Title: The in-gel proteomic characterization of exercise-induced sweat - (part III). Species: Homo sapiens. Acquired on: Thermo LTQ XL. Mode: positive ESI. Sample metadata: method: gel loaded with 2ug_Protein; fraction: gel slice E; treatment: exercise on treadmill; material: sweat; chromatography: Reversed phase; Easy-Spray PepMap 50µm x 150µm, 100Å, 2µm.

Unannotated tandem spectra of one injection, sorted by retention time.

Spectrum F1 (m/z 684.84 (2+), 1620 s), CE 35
(653.08,100)
(557.36,23)
(676.03,9)
(472.21,8)
(767.84,6)
(667.52,5)
(643.92,5)
(645.65,5)
(1222.62,5)
(668.52,4)
(897.55,3)
(539.36,3)
(1008.60,3)
(515.36,3)

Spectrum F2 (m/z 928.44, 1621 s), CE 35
(813.52,100)
(911.51,67)
(699.47,50)
(408.22,45)
(910.55,37)
(537.40,31)
(650.36,27)
(521.24,22)
(519.27,19)
(668.36,18)
(698.47,16)
(392.10,13)
(391.18,12)
(700.51,11)

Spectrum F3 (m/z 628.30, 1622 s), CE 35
(400.22,100)
(556.32,75)
(611.35,36)
(385.27,27)
(513.38,18)
(383.25,17)
(328.29,17)
(530.35,14)
(610.37,13)
(594.27,10)
(549.37,10)
(593.17,8)
(498.11,7)
(382.16,6)

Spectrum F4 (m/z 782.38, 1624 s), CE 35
(333.21,100)
(636.38,89)
(618.23,83)
(608.35,79)
(764.40,69)
(480.30,65)
(591.28,54)
(600.30,48)
(432.23,42)
(450.20,31)
(444.11,29)
(298.28,22)
(489.32,20)
(334.24,19)

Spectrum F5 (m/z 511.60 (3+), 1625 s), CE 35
(381.27,100)
(719.17,77)
(718.45,65)
(480.00,54)
(670.14,45)
(479.31,45)
(500.12,42)
(565.38,37)
(501.36,37)
(430.29,36)
(552.51,32)
(383.92,32)
(694.15,30)
(761.58,29)

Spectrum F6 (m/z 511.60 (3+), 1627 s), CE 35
(718.75,100)
(479.63,83)
(381.41,58)
(670.15,34)
(499.98,32)
(430.28,30)
(501.50,28)
(552.49,26)
(565.41,24)
(694.20,23)
(629.42,20)
(383.66,15)
(761.49,15)
(772.45,14)

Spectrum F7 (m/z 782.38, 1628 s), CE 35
(333.21,100)
(636.37,88)
(618.27,82)
(764.49,62)
(608.33,60)
(480.31,56)
(600.25,52)
(591.31,44)
(432.32,39)
(450.22,32)
(444.21,25)
(489.24,24)
(298.16,22)
(414.13,22)

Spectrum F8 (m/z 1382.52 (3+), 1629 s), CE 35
(1744.96,100)
(1599.69,40)
(1335.83,39)
(1487.80,31)
(1744.11,30)
(1341.73,29)
(1927.59,23)
(744.30,18)
(1285.07,18)
(657.43,15)
(1182.25,12)
(1365.14,11)
(1598.69,10)
(1187.69,10)

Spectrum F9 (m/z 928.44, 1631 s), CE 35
(813.48,100)
(699.48,79)
(911.61,65)
(910.64,42)
(408.26,42)
(537.32,33)
(650.32,31)
(698.48,26)
(519.25,20)
(521.31,19)
(668.30,18)
(700.50,16)
(392.16,13)
(909.64,12)

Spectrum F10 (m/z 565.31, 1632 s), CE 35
(548.43,100)
(286.09,38)
(530.36,26)
(547.48,25)
(175.14,20)
(268.18,19)
(235.17,12)
(269.14,11)
(531.30,10)
(225.17,10)
(505.97,9)
(514.37,9)
(252.20,9)
(391.25,8)

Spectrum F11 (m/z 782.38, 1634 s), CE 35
(333.14,100)
(636.31,92)
(764.34,83)
(618.30,77)
(608.33,67)
(480.26,57)
(600.25,52)
(591.28,48)
(432.14,44)
(444.20,26)
(450.28,24)
(489.16,23)
(298.10,22)
(414.25,21)

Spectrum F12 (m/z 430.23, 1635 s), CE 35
(284.10,100)
(412.22,80)
(302.07,37)
(333.20,26)
(258.12,24)
(240.19,21)
(155.02,19)
(276.12,13)
(394.21,11)
(256.08,9)
(343.21,8)
(129.08,7)
(342.04,7)
(222.10,7)
